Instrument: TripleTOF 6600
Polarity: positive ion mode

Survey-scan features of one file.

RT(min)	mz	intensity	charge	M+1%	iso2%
5.77	358.086	1.4e3	-	-	-
5.77	421.264	1.1e3	-	-	-
5.79	243.586	4.8e3	2	29	-
5.79	538.751	3.4e3	2	60	-
5.79	470.197	2.9e3	1	26	-
5.79	262.117	2.1e3	-	-	-
5.79	392.171	1.6e3	-	-	-
5.79	299.072	1.4e3	-	-	-
5.79	507.263	1.3e3	-	-	-
5.79	552.474	1.2e3	-	-	-
5.79	266.109	1.1e3	-	-	-
5.79	159.111	1.0e3	-	-	-
5.79	226.609	1.0e3	-	-	-
5.80	496.198	3.9e3	-	-	-
5.80	450.767	2.3e3	-	-	-
5.80	576.334	2.1e3	1	33	-
5.80	516.714	1.4e3	-	-	-
5.80	447.729	1.1e3	-	-	-
5.80	130.063	1.1e3	-	-	-
5.83	446.953	5.2e3	2	48	-
5.83	338.116	5.1e3	2	33	-
5.83	442.962	5.1e3	2	49	-
5.83	260.577	4.6e3	2	27	-
5.83	865.942	4.6e3	2	90	-
5.83	443.213	4.6e3	-	-	-
5.83	447.203	4.3e3	-	-	-
5.83	510.925	4.2e3	3	86	-
5.83	578.964	3.7e3	-	-	-
5.83	638.278	3.6e3	-	-	-
5.83	279.166	3.1e3	1	19	-
5.83	595.601	3.0e3	3	74	-
5.83	664.346	2.7e3	-	-	-
5.83	441.472	2.7e3	-	-	-
5.83	332.677	2.6e3	-	-	-
5.83	301.139	2.6e3	-	-	-
5.83	354.571	2.5e3	-	-	-
5.83	354.772	2.3e3	-	-	-
5.83	590.280	2.2e3	3	87	-
5.83	441.722	2.1e3	-	-	-
5.83	346.102	2.1e3	-	-	-
5.83	445.471	2.0e3	2	48	-
5.83	504.180	1.9e3	-	-	-
5.83	659.258	1.9e3	-	-	-
5.83	445.720	1.8e3	2	32	-
5.83	351.651	1.8e3	-	-	-
5.83	486.194	1.7e3	-	-	-
5.83	439.465	1.7e3	-	-	-
5.83	446.704	1.7e3	-	-	-
5.83	514.189	1.6e3	-	-	-
5.83	437.470	1.4e3	2	54	-
5.83	584.957	1.4e3	3	125	-
5.83	439.715	1.3e3	-	-	-
5.83	437.219	1.1e3	2	78	-
5.83	544.282	1.1e3	-	-	-
5.83	354.972	1.0e3	-	-	-
5.83	436.970	1.0e3	-	-	-
5.84	455.183	1.8e3	-	-	-
5.85	342.624	8.0e3	2	41	-
5.85	384.451	6.5e3	2	35	-
5.85	512.265	6.2e3	3	74	-
5.85	384.702	5.7e3	-	-	-
5.85	517.588	5.2e3	3	61	-
5.85	505.215	4.3e3	-	-	-
5.85	506.943	4.3e3	3	119	-
5.85	317.624	3.5e3	2	43	-
5.85	517.255	3.0e3	-	-	-
5.85	326.629	2.9e3	2	43	-
5.85	388.444	2.9e3	-	-	-
5.85	295.629	2.8e3	2	36	-
5.85	683.373	2.7e3	2	73	-
5.85	632.850	2.5e3	2	74	-
5.85	388.695	2.0e3	-	-	-
5.85	294.630	1.9e3	-	-	-
5.85	759.910	1.7e3	2	88	-
5.85	334.626	1.2e3	-	-	-
5.87	424.263	8.6e3	1	25	-
5.87	271.175	6.6e3	2	28	-
5.87	363.178	5.4e3	-	-	-
5.87	231.168	3.1e3	-	-	-
5.87	299.151	2.3e3	2	31	-
5.87	232.140	1.7e3	-	-	-
5.87	221.149	1.3e3	-	-	-
5.88	716.398	9.9e3	1	35	-
5.88	363.680	9.5e3	2	39	-
5.88	455.006	8.5e3	2	43	-
5.88	355.242	8.3e3	1	18	-
5.88	455.257	7.7e3	-	-	-
5.88	419.189	7.6e3	1	24	-
5.88	494.217	7.2e3	2	46	-
5.88	319.829	6.4e3	3	52	-
5.88	329.479	5.8e3	-	-	-
5.88	253.638	5.8e3	2	23	-
5.88	428.246	5.6e3	-	-	-
5.88	348.703	5.6e3	2	28	-
5.88	479.244	5.3e3	2	32	-
5.88	458.252	5.2e3	2	47	-
5.88	286.796	4.6e3	3	38	-
5.88	311.842	4.5e3	3	69	-
5.88	606.338	4.3e3	3	89	-
5.88	955.488	4.1e3	1	47	-
5.88	262.169	3.5e3	-	-	-
5.88	319.499	3.4e3	-	-	-
5.88	243.620	3.3e3	-	-	-
5.88	489.239	3.2e3	2	52	-
5.88	318.200	3.2e3	-	-	-
5.88	493.714	3.2e3	-	-	-
5.88	358.703	3.0e3	1	32	-
5.88	977.471	3.0e3	-	-	-
5.88	465.803	2.9e3	2	51	-
5.88	492.241	2.7e3	-	-	-
5.88	482.823	2.1e3	1	38	-
5.88	257.177	2.1e3	-	-	-
5.88	513.346	1.9e3	-	-	-
5.88	590.938	1.9e3	-	-	-
5.88	459.810	1.8e3	-	-	-
5.88	305.838	1.8e3	-	-	-
5.88	243.871	1.7e3	-	-	-
5.88	497.226	1.7e3	-	-	-
5.88	335.677	1.7e3	-	-	-
5.88	429.690	1.5e3	-	-	-
5.88	441.800	1.5e3	-	-	-
5.88	477.818	1.3e3	-	-	-
5.88	407.228	1.3e3	-	-	-
5.88	348.178	1.2e3	-	-	-
5.88	329.151	1.1e3	-	-	-
5.88	400.251	1.1e3	-	-	-
5.90	434.475	9.7e3	-	-	-
5.90	578.631	9.2e3	1	13	-
5.90	434.971	5.1e3	-	-	-
5.90	359.204	3.0e3	2	33	-
5.90	579.296	2.2e3	3	55	-
5.90	441.971	2.0e3	-	-	-
5.90	246.859	1.6e3	-	-	-
5.90	500.836	1.1e3	-	-	-
5.91	668.754	7.4e3	2	50	-
5.91	451.495	7.4e3	3	60	-
5.91	429.218	6.3e3	2	38	-
5.91	429.469	5.3e3	-	-	-
5.91	676.739	3.4e3	2	59	-
5.91	441.509	3.2e3	3	67	-
5.91	522.264	3.0e3	3	68	-
5.91	676.233	1.9e3	-	-	-
5.92	657.776	5.7e3	2	65	-
5.92	616.301	3.5e3	-	-	-
5.92	440.845	2.7e3	-	-	-
5.92	270.610	1.5e3	-	-	-
5.92	518.623	1.5e3	3	88	-
5.92	571.954	1.4e3	-	-	-
5.92	462.978	1.2e3	-	-	-
5.92	924.448	1.0e3	-	-	-
5.94	286.672	5.0e3	-	-	-
5.94	313.632	3.7e3	2	39	-
5.94	594.316	3.5e3	1	32	-
5.94	297.657	3.0e3	-	-	-
5.94	421.229	2.9e3	-	-	-
5.94	298.653	2.5e3	-	-	-
5.94	610.285	1.5e3	-	-	-
5.94	631.382	1.5e3	-	-	-
5.94	462.729	1.4e3	-	-	-
5.94	472.214	1.3e3	-	-	-
5.95	608.288	2.3e3	2	57	-
5.95	386.562	1.9e3	-	-	-
5.95	346.230	1.8e3	-	-	-
5.97	404.524	9.9e3	3	64	-
5.97	598.298	5.8e3	-	-	-
5.97	409.848	4.7e3	1	14	-
5.97	303.645	3.9e3	2	30	-
5.97	303.895	2.8e3	-	-	-
5.97	457.733	1.5e3	-	-	-
5.97	410.515	1.4e3	3	48	-
5.97	312.006	1.2e3	-	-	-
5.98	432.245	7.2e3	3	69	-
5.98	498.723	2.6e3	2	56	-
5.98	437.231	2.5e3	-	-	-
5.98	493.240	1.8e3	-	-	-
5.98	399.532	1.3e3	1	30	-
5.98	613.764	1.1e3	-	-	-
5.99	460.237	8.7e3	1	24	-
5.99	495.769	8.2e3	2	54	-
5.99	470.257	7.6e3	1	24	-
5.99	260.122	6.2e3	-	-	-
5.99	532.292	5.6e3	-	-	-
5.99	698.300	5.6e3	1	34	-
5.99	670.321	5.4e3	2	45	-
5.99	893.091	5.0e3	3	136	-
5.99	342.134	4.9e3	-	-	-
5.99	532.092	4.3e3	-	-	-
5.99	532.493	4.2e3	-	-	-
5.99	321.674	4.2e3	2	32	-
5.99	670.070	3.8e3	2	100	-
5.99	649.663	3.1e3	3	92	-
5.99	383.226	3.0e3	-	-	-
5.99	714.269	2.9e3	1	32	-
5.99	238.762	2.9e3	3	48	-
5.99	228.112	2.7e3	-	-	-
5.99	482.217	2.7e3	1	24	-
5.99	679.820	2.5e3	2	48	-
5.99	532.693	2.4e3	-	-	-
5.99	713.263	2.2e3	-	-	-
5.99	227.435	2.2e3	-	-	-
